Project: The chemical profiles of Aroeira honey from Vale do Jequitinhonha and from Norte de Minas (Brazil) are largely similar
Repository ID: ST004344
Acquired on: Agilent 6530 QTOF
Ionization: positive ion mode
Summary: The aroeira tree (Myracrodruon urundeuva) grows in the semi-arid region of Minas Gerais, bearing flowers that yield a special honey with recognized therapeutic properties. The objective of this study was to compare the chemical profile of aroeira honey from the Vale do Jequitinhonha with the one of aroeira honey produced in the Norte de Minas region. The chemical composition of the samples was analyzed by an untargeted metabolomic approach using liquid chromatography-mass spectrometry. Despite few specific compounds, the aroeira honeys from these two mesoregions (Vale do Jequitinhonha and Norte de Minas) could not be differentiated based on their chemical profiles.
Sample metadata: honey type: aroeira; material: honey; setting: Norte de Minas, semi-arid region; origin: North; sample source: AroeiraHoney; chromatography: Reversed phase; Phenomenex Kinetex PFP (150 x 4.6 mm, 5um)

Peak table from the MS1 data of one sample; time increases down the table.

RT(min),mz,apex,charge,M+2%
4.16,273.182,1.3e3,-,-
4.16,255.268,1.1e3,-,-
4.17,316.995,1.3e3,-,-
4.17,303.067,1.1e3,-,-
4.18,110.071,1.7e3,-,-
4.18,316.998,1.3e3,-,-
4.18,113.035,3.5e3,-,-
4.18,127.073,1.0e3,-,-
4.19,113.964,2.8e3,-,-
4.19,275.110,1.8e3,-,-
4.19,141.961,1.1e3,-,-
4.19,441.802,1.1e3,2,-
4.20,337.046,2.0e3,-,-
4.20,105.034,1.3e3,-,-
4.20,275.006,1.1e3,-,-
4.21,156.981,4.7e3,-,-
4.21,138.966,3.1e3,-,-
4.21,157.008,1.3e3,-,-
4.21,188.999,1.1e3,-,-
4.21,254.957,1.1e3,-,-
4.22,114.949,1.4e3,-,-
4.22,244.943,1.3e3,-,-
4.22,223.065,1.2e3,-,-
4.23,276.146,1.5e3,-,-
4.23,219.047,1.1e3,-,-
4.24,174.994,1.2e3,-,-
4.26,137.064,2.7e3,-,-
4.26,122.054,1.2e3,-,-
4.26,193.931,1.0e3,-,-
4.27,114.066,1.3e3,-,-
4.28,140.955,1.9e3,-,-
4.28,122.967,1.5e3,-,-
4.28,216.125,1.2e3,-,-
4.28,122.097,2.2e3,-,-
4.28,125.928,1.2e3,-,-
4.28,579.294,1.1e3,-,-
4.29,329.173,2.2e3,-,-
4.29,109.944,1.7e3,-,-
4.29,265.022,1.4e3,-,-
4.29,245.079,1.2e3,-,-
4.29,109.101,1.1e3,-,-
4.32,119.036,1.2e3,-,-
4.33,161.095,1.1e3,-,-
4.34,269.107,2.2e3,-,-
4.34,140.984,1.2e3,-,-
4.34,254.993,1.1e3,-,-
4.34,216.125,1.0e3,-,-
4.36,279.161,1.6e3,-,-
4.36,112.957,1.3e3,-,-
4.37,127.074,1.1e3,-,-
4.38,350.088,1.2e3,-,-
4.39,174.990,1.4e3,-,-
4.39,339.127,3.2e3,-,-
4.40,175.920,1.1e3,-,-
4.40,158.997,1.1e3,-,-
4.42,109.943,2.6e3,-,-
4.42,125.928,1.3e3,-,-
4.42,151.028,1.2e3,-,-
4.43,122.097,2.8e3,-,-
4.43,350.083,1.4e3,-,-
4.43,102.945,1.3e3,-,-
4.43,113.059,1.2e3,-,-
4.43,579.293,1.2e3,-,-
4.43,121.098,1.0e3,-,-
4.44,121.029,3.9e3,1,-
4.44,167.034,1.9e3,-,-
4.44,271.262,1.2e3,-,-
4.45,126.055,1.3e3,-,-
4.45,303.145,1.1e3,-,-
4.45,105.034,1.1e3,-,-
4.45,125.026,1.1e3,-,-
4.46,240.944,2.0e3,-,-
4.47,250.086,1.1e3,-,-
4.48,122.057,1.6e3,-,-
4.48,273.186,1.3e3,-,-
4.48,129.054,1.2e3,-,-
4.48,407.115,1.1e3,-,-
4.49,344.131,3.4e3,-,-
4.49,120.954,2.5e3,-,-
4.50,132.102,2.4e3,-,-
4.50,110.009,1.6e3,-,-
4.50,382.149,1.2e3,1,-
4.55,265.024,1.7e3,-,-
4.55,391.285,3.7e3,-,-
4.55,149.062,1.7e3,-,-
4.55,353.303,1.4e3,-,-
4.56,122.965,1.8e3,-,-
4.56,109.944,1.7e3,-,-
4.56,123.050,1.1e3,-,-
4.57,134.894,1.9e3,-,-
4.57,254.995,1.2e3,-,-
4.58,122.097,1.8e3,-,-
4.59,371.314,1.2e3,-,-
4.60,419.314,1.1e3,-,-
4.61,250.088,1.0e3,-,-
4.61,122.969,1.4e3,-,-
4.61,126.967,1.2e3,-,-
4.62,110.009,1.2e3,-,-
4.62,943.990,1.2e3,-,-
4.62,140.987,1.2e3,-,-
4.63,140.957,2.0e3,-,-
4.64,331.322,1.1e3,-,-
4.65,152.979,1.2e3,-,-
4.65,295.163,1.1e3,-,-
4.66,371.317,1.3e3,-,-
4.66,280.119,1.3e3,-,-
4.67,138.964,2.5e3,-,-
4.67,125.927,1.6e3,-,-
4.68,122.096,2.9e3,-,-
4.68,109.944,2.2e3,-,-
4.68,193.930,1.2e3,-,-
4.69,315.157,1.9e3,-,-
4.69,271.262,1.1e3,-,-
4.69,255.268,1.1e3,-,-
4.69,924.012,1.1e3,-,-
4.70,152.982,1.2e3,-,-
4.71,174.991,1.2e3,-,-
4.71,198.931,1.1e3,-,-
4.71,115.039,1.0e3,-,-
4.73,353.304,1.3e3,-,-
4.73,316.134,1.1e3,-,-
4.76,345.138,4.2e3,-,-
4.76,258.135,2.3e3,1,-
4.76,298.128,1.4e3,-,-
4.76,141.004,1.1e3,-,-
4.77,276.193,1.5e3,-,-
4.77,152.980,1.1e3,-,-
4.77,297.242,1.6e3,-,-
4.78,258.133,2.6e3,-,-
4.78,419.315,1.0e3,-,-
4.79,230.139,3.4e3,-,-
4.79,248.150,1.8e3,-,-
4.79,134.893,1.6e3,-,-
4.81,128.051,1.2e3,-,-
4.82,122.966,2.3e3,-,-
4.82,273.183,1.6e3,-,-
4.82,144.102,1.5e3,-,-
4.82,122.097,3.4e3,-,-
4.82,279.159,2.2e3,-,-
4.82,109.944,2.2e3,-,-
4.82,104.008,1.2e3,-,-
4.83,328.130,1.7e3,-,-
4.83,303.150,1.6e3,-,-
4.83,244.941,1.5e3,-,-
4.83,924.014,1.1e3,-,-
4.84,441.799,1.4e3,-,-
4.84,245.077,1.2e3,-,-
4.84,259.072,1.2e3,-,-
4.85,161.061,2.5e3,-,-
4.86,100.956,1.6e3,-,-
4.86,128.048,1.4e3,-,-
4.86,148.039,1.3e3,-,-
4.87,237.088,3.6e3,1,-
4.87,129.056,1.4e3,-,-
4.87,219.075,1.3e3,-,-
4.87,316.992,1.2e3,-,-
4.87,325.270,1.1e3,-,-
4.88,371.313,1.1e3,-,-
4.88,265.026,1.3e3,-,-
4.88,309.119,1.1e3,-,-
4.91,148.043,1.2e3,-,-
4.93,308.113,3.1e3,-,-
4.93,366.116,2.3e3,-,-
4.93,166.959,1.7e3,-,-
4.93,152.983,1.3e3,-,-
4.93,280.117,1.8e3,-,-
4.94,441.802,1.3e3,2,-
4.94,311.116,1.1e3,-,-
4.95,109.944,1.8e3,-,-
4.95,125.928,1.2e3,-,-
4.97,122.097,2.5e3,-,-
4.97,132.102,2.4e3,-,-
4.98,226.045,1.1e3,-,-
4.99,329.084,4.6e3,1,-
4.99,109.065,2.2e3,-,-
4.99,220.028,1.9e3,-,-
4.99,365.104,1.8e3,-,-
4.99,103.055,1.8e3,-,-
4.99,216.124,1.3e3,-,-
5.00,107.050,2.8e3,-,-
5.00,244.941,1.7e3,-,-
5.00,183.084,1.7e3,-,-
5.00,350.086,1.1e3,-,-
5.01,137.060,3.5e3,-,-
5.01,118.065,2.4e3,-,-
5.02,122.024,2.1e3,-,-
5.02,204.059,1.3e3,-,-
5.03,345.136,2.6e3,-,-
5.03,137.964,1.4e3,-,-
5.04,152.979,1.5e3,-,-
5.04,316.138,1.5e3,-,-
5.05,244.943,1.8e3,-,-
5.05,141.957,1.3e3,-,-
5.06,141.003,1.0e3,-,-
5.07,316.994,1.3e3,-,-
5.07,193.930,1.1e3,-,-
5.07,129.056,1.1e3,-,-
5.08,278.148,1.1e3,-,-
5.09,230.139,3.2e3,-,-
5.09,295.159,1.9e3,-,-
5.09,166.054,1.1e3,-,-
5.11,140.958,1.6e3,-,-
5.12,194.117,1.1e3,-,-
5.13,127.073,1.4e3,-,-
5.14,275.110,1.9e3,-,-
5.14,315.156,1.3e3,-,-
5.14,104.009,1.3e3,-,-
5.15,122.967,1.9e3,-,-
5.15,125.927,1.4e3,-,-
5.15,122.096,2.6e3,-,-
5.15,329.172,1.4e3,-,-
5.15,255.269,1.1e3,-,-
5.17,133.927,2.0e3,-,-
5.18,174.992,1.2e3,-,-
5.19,143.034,2.0e3,-,-
5.20,258.134,2.7e3,-,-
5.20,234.150,1.6e3,-,-
5.20,250.085,1.2e3,-,-
5.20,194.119,1.1e3,-,-
5.20,180.977,1.1e3,-,-
5.20,124.962,1.1e3,-,-
5.21,229.155,4.3e3,-,-
5.21,189.065,1.5e3,-,-
5.21,174.989,1.2e3,-,-
5.22,297.238,1.2e3,-,-
5.23,152.981,1.4e3,-,-
5.23,419.315,1.1e3,-,-
5.24,441.297,1.1e3,-,-
5.25,506.186,2.0e3,1,-
5.26,134.941,1.1e3,-,-
5.27,296.110,1.6e3,-,-
5.27,179.069,1.1e3,-,-
5.28,141.959,1.4e3,-,-
5.29,296.114,1.7e3,-,-
5.29,419.313,1.2e3,-,-
5.30,150.091,2.0e3,-,-
5.30,203.080,1.5e3,-,-
5.30,175.088,1.3e3,-,-
5.30,127.071,1.1e3,-,-
5.31,232.133,3.8e3,-,-
5.31,122.097,2.1e3,-,-
5.31,175.085,1.4e3,-,-
5.31,109.944,2.0e3,-,-
5.32,106.065,4.1e3,-,-
5.32,158.059,1.5e3,-,-
5.32,265.023,1.4e3,-,-
5.32,130.066,1.2e3,-,-
5.33,124.040,1.3e3,-,-
5.34,122.054,1.5e3,-,-
5.35,241.155,3.6e3,-,-
5.35,125.024,1.4e3,-,-
5.35,441.802,1.3e3,-,-
5.36,149.057,1.5e3,-,-
5.36,122.963,1.1e3,-,-
5.36,114.949,1.1e3,-,-
5.36,193.932,1.1e3,-,-
5.38,181.096,1.3e3,-,-
5.38,382.150,1.0e3,-,-
5.39,186.970,1.2e3,-,-
5.40,308.115,1.9e3,-,-
5.41,207.032,1.2e3,-,-
5.41,158.997,1.0e3,-,-
5.42,250.165,3.7e3,-,-
5.42,178.098,2.0e3,-,-
5.42,456.207,1.7e3,-,-
5.42,265.025,1.4e3,-,-
5.42,419.314,1.0e3,-,-
5.42,128.049,2.2e3,-,-
5.42,284.148,1.5e3,-,-
5.42,233.155,1.3e3,-,-
5.42,118.065,1.2e3,-,-
5.43,237.087,4.1e3,-,-
5.43,216.979,1.4e3,-,-
5.43,219.076,1.3e3,-,-
5.43,136.061,1.2e3,-,-
5.43,165.900,1.1e3,-,-
5.44,182.995,1.7e3,-,-
5.44,134.941,1.1e3,-,-
5.45,116.930,1.7e3,-,-
5.45,259.071,1.3e3,-,-
5.47,121.029,3.3e3,-,-
5.47,122.097,2.6e3,-,-
5.47,122.968,1.6e3,-,-
5.47,273.184,1.3e3,-,-
5.47,135.042,1.1e3,-,-
5.47,315.157,2.0e3,-,-
5.47,255.268,1.4e3,-,-
5.47,109.944,1.1e3,-,-
5.47,245.080,1.1e3,-,-
5.51,102.128,2.4e3,-,-
5.53,412.217,1.4e3,-,-
5.53,159.027,1.6e3,-,-
5.54,306.080,1.2e3,-,-
5.54,180.975,1.1e3,-,-
5.55,110.034,1.3e3,-,-
5.56,291.070,1.8e3,-,-
5.56,233.155,1.5e3,-,-
5.58,110.009,2.4e3,-,-
5.58,152.980,1.8e3,-,-
5.58,193.930,1.2e3,-,-
5.59,140.956,1.5e3,-,-
5.59,943.992,1.4e3,-,-
5.59,353.304,1.4e3,-,-
5.59,365.107,1.3e3,-,-
5.60,414.269,2.4e3,1,-
5.61,206.095,1.2e3,-,-
5.61,234.151,1.1e3,-,-
5.61,170.082,1.0e3,-,-
5.62,441.301,1.3e3,-,-
5.62,122.067,1.2e3,-,-
5.63,229.155,2.0e3,-,-
5.63,103.055,1.5e3,-,-
5.63,118.065,1.2e3,-,-
5.65,109.944,1.3e3,-,-
5.65,129.102,1.1e3,-,-
5.66,122.096,2.8e3,-,-
5.66,275.109,2.1e3,-,-
5.67,149.061,1.7e3,-,-
5.68,121.029,2.1e3,-,-
5.68,301.189,1.3e3,-,-
5.69,193.930,1.3e3,-,-
5.69,339.155,1.2e3,-,-
5.69,320.114,2.9e3,-,-
5.69,152.903,2.3e3,-,-
5.69,229.058,1.6e3,-,-
5.69,152.056,1.1e3,-,-
5.71,231.077,2.4e3,-,-
5.71,130.065,1.4e3,-,-
5.72,216.980,1.1e3,-,-
5.73,244.941,1.9e3,-,-
5.73,107.049,1.2e3,-,-
5.74,130.027,1.1e3,-,-
5.74,112.956,1.6e3,-,-
5.75,478.388,3.3e3,1,-
5.77,122.096,3.2e3,1,-
5.77,194.117,1.9e3,-,-
5.77,109.943,1.8e3,-,-
5.77,122.967,1.5e3,-,-
5.77,366.263,1.4e3,-,-
5.77,270.135,1.3e3,-,-
5.77,109.102,1.3e3,-,-
5.77,125.928,1.2e3,-,-
5.78,139.006,1.4e3,-,-
5.80,255.268,1.1e3,-,-
5.80,166.958,1.0e3,-,-
5.81,157.009,1.2e3,-,-
5.81,924.018,1.1e3,-,-
5.82,254.140,2.2e3,-,-
5.82,141.003,1.6e3,-,-
5.82,179.071,1.4e3,-,-
5.82,133.067,1.2e3,-,-
5.83,110.071,1.8e3,-,-
5.84,141.958,1.4e3,-,-
5.84,137.964,1.3e3,-,-
5.84,133.065,1.2e3,-,-
5.84,273.183,1.1e3,-,-
5.85,412.222,1.2e3,-,-
5.85,419.316,1.1e3,-,-
5.85,241.106,1.1e3,-,-
5.85,245.076,1.1e3,-,-
5.85,371.314,1.0e3,-,-
5.86,236.149,1.1e3,-,-
5.87,232.198,1.6e3,-,-
5.87,441.296,1.1e3,-,-
5.88,244.943,1.5e3,-,-
5.88,382.151,1.0e3,-,-
5.90,322.129,4.1e3,1,-
5.90,924.011,1.1e3,-,-
5.90,251.169,2.4e3,-,-
5.90,234.154,1.4e3,-,-
5.90,273.185,1.2e3,-,-
5.91,339.155,2.7e3,1,-
5.91,543.183,1.2e3,-,-
5.92,160.075,4.1e3,-,-
5.92,263.094,2.2e3,-,-
5.93,301.191,1.2e3,-,-
5.94,351.118,1.6e3,-,-
5.95,383.145,3.7e3,-,-
5.95,123.044,2.2e3,-,-
5.95,119.051,1.2e3,-,-
5.95,152.057,1.1e3,-,-
5.96,106.065,4.8e3,-,-
5.96,147.046,1.5e3,-,-
5.96,365.108,1.4e3,-,-
5.96,310.126,1.2e3,-,-
5.97,165.053,3.0e3,-,-
5.97,412.217,1.6e3,-,-
5.98,252.123,1.3e3,-,-
6.00,241.944,2.5e3,-,-
6.00,152.981,1.7e3,-,-
6.00,141.956,1.0e3,-,-
6.01,234.156,1.3e3,-,-
6.01,176.090,1.3e3,-,-
6.01,422.328,1.1e3,-,-
6.01,124.040,1.5e3,-,-
6.01,371.315,1.1e3,-,-
6.02,167.033,2.0e3,-,-
6.02,174.105,1.3e3,-,-
6.05,126.968,1.1e3,-,-
6.05,316.996,1.1e3,-,-
